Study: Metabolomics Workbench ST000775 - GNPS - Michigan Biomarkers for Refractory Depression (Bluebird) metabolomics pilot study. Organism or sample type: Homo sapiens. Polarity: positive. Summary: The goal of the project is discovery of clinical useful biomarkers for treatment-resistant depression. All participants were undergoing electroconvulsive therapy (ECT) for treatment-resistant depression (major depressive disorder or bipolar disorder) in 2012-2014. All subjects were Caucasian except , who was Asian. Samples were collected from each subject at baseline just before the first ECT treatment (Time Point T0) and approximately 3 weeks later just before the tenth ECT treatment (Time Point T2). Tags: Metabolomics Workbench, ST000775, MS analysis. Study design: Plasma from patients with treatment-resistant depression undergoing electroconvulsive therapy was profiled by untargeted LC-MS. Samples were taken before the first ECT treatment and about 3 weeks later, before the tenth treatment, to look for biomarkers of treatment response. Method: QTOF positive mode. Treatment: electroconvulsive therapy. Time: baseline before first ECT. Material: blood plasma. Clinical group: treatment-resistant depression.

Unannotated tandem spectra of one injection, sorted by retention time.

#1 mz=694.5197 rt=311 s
236.242  2.4; 448.789  3.1; 474.464  10.5; 475.469  2.7; 492.477  13.3; 579.537  36.0; 610.417  2.0; 628.404  1.4;
654.402  3.4; 654.424  2.9; 664.982  12.7; 692.301  1.3; 694.516  100.0

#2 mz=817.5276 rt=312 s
163.108  8.5; 163.117  3.7; 184.075  6.5; 195.033  5.3; 219.175  20.1; 364.187  3.7; 444.208  5.4; 470.225  10.5;
503.283  11.6; 503.312  3.2; 526.297  6.2; 576.270  22.1; 576.307  3.4; 632.330  40.7; 688.390  100.0; 697.530  5.7;
713.487  19.1; 713.522  4.4; 744.428  4.2; 744.463  19.5; 757.538  10.8; 759.541  4.0; 759.577  13.1; 800.524  17.8

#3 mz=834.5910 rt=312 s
236.237  14.0; 264.269  12.3; 462.469  3.3; 474.466  9.5; 492.475  81.5; 510.486  12.9; 654.527  3.8; 774.513  15.0;
816.577  94.2; 834.585  100.0

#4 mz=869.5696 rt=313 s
184.073  21.4; 675.540  100.0; 869.568  20.8

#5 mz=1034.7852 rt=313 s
514.459  10.9; 638.431  3.8; 638.455  12.0; 697.521  100.0; 698.511  4.5; 840.576  5.4; 1034.790  60.1

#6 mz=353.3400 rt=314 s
59.064  5.5; 69.072  17.0; 116.967  4.4; 134.975  3.7; 146.873  20.9; 148.888  25.5; 190.934  3.5; 195.035  9.4;
232.923  4.4; 232.983  100.0; 233.007  3.8; 233.990  3.3; 250.996  21.8; 293.005  75.6; 294.009  4.5; 311.013  14.9

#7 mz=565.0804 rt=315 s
195.036  24.9; 310.998  4.7; 329.007  10.6; 371.053  100.0; 565.080  9.7

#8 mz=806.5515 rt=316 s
184.073  19.4; 537.335  1.5; 550.349  2.1; 606.412  0.8; 621.438  1.0; 650.428  1.5; 660.459  1.6; 661.466  25.5;
665.475  1.1; 689.456  1.2; 690.473  1.6; 706.463  1.4; 724.539  2.6; 748.537  1.1; 760.553  1.1; 806.550  100.0

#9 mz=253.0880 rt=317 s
59.063  45.5; 88.938  3.1; 114.952  3.3; 116.968  75.7; 134.978  6.2; 195.036  100.0; 253.087  11.1

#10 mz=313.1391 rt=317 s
91.055  77.2; 118.091  13.8; 119.099  6.2; 137.099  3.3; 149.022  100.0; 149.049  3.4; 205.088  11.7; 313.137  41.2

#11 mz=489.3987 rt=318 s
59.065  29.1; 104.107  8.7; 116.968  11.5; 195.038  55.9; 195.056  8.9; 232.978  3.3; 237.079  47.6; 295.133  14.6;
392.361  8.4; 429.371  17.7; 489.400  100.0

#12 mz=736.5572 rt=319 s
184.073  21.4; 678.501  100.0; 736.558  15.7

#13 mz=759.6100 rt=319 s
184.073  33.2; 701.555  100.0; 759.602  15.5

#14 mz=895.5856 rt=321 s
184.073  19.3; 701.556  100.0; 895.581  19.5

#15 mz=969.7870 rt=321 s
117.092  3.4; 175.132  5.5; 233.176  4.9; 407.302  2.9; 657.476  94.9; 952.762  29.3; 969.788  100.0

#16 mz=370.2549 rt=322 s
55.060  1.4; 55.071  1.0; 79.059  1.6; 104.107  2.8; 118.915  3.0; 118.923  2.0; 133.109  1.6; 136.934  4.2;
162.947  33.0; 166.067  2.4; 180.968  1.2; 184.075  3.4; 222.020  4.4; 262.253  26.2; 262.280  1.4; 294.213  3.1;
361.250  22.1; 361.275  1.7; 370.257  100.0

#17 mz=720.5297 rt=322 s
83.087  0.7; 100.112  3.4; 184.073  8.6; 185.082  1.2; 262.253  0.8; 280.264  3.0; 346.011  1.6; 418.213  0.8;
461.792  2.6; 500.444  0.6; 500.484  9.1; 501.502  0.6; 518.488  10.3; 621.287  0.7; 621.314  1.0; 621.338  2.1;
636.406  0.6; 636.425  0.7; 654.401  2.2; 661.431  1.0; 662.484  1.0; 662.518  0.7; 680.427  6.3; 680.460  1.4;
690.979  8.4; 691.008  2.8; 701.552  1.0; 720.533  100.0

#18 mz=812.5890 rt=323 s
184.073  15.0; 754.531  100.0; 812.590  22.9

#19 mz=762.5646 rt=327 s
184.073  18.7; 704.521  100.0; 762.573  20.7

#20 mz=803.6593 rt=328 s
184.074  26.9; 185.076  1.1; 219.174  1.4; 350.167  3.2; 568.343  2.5; 620.486  1.3; 684.401  0.9; 704.518  13.1;
743.458  1.1; 743.515  0.8; 744.443  1.3; 785.604  1.9; 785.673  0.8; 786.495  10.3; 803.658  100.0

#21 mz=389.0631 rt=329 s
116.969  29.7; 134.979  4.7; 195.036  100.0; 371.054  24.4; 389.062  6.9

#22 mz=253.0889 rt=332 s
59.063  40.2; 116.968  71.1; 134.979  6.5; 195.036  100.0; 253.091  8.9

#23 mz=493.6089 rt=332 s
308.119  49.9; 363.173  18.1; 364.165  48.2; 420.228  6.5; 420.251  6.5; 430.363  13.1; 430.384  26.2; 430.403  19.7;
432.360  39.4; 445.361  40.0; 476.292  100.0; 476.326  20.7

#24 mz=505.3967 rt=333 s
59.063  83.7; 429.376  5.1; 444.974  5.2; 445.364  7.8; 470.372  16.0; 505.398  100.0

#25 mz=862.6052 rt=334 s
184.073  11.3; 804.550  100.0; 862.606  14.2

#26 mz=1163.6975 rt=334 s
125.060  7.4; 139.073  3.0; 155.072  2.5; 183.101  19.3; 185.118  2.9; 201.114  3.3; 203.123  1.3; 229.142  17.7;
230.141  1.2; 247.154  7.2; 247.174  1.2; 264.180  1.9; 275.182  2.8; 401.220  3.6; 465.271  7.0; 493.303  1.6;
521.317  1.1; 675.389  1.2; 689.560  4.5; 711.509  1.2; 727.540  1.7; 750.573  1.3; 796.531  1.8; 802.508  2.9;
1048.633  2.5; 1048.667  1.3; 1071.500  1.5; 1163.703  100.0

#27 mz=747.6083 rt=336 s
184.073  57.9; 689.553  100.0

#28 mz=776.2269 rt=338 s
146.982  5.3; 184.074  25.7; 223.063  4.8; 267.000  6.0; 281.051  15.7; 297.084  5.0; 341.016  15.1; 355.070  36.6;
371.103  38.1; 389.114  3.1; 429.089  18.5; 445.118  19.4; 503.105  11.6; 519.132  3.5; 571.470  8.5; 593.449  100.0;
717.444  77.8; 718.529  3.1; 730.542  38.1; 741.194  12.7; 754.542  7.4; 776.231  92.6

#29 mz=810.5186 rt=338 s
184.074  10.5; 339.289  9.2; 569.447  4.8; 576.500  4.7; 580.541  4.8; 616.176  67.4; 625.518  100.0; 730.547  3.5;
752.522  21.9

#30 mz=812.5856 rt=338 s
184.074  14.9; 754.535  100.0; 812.584  23.2
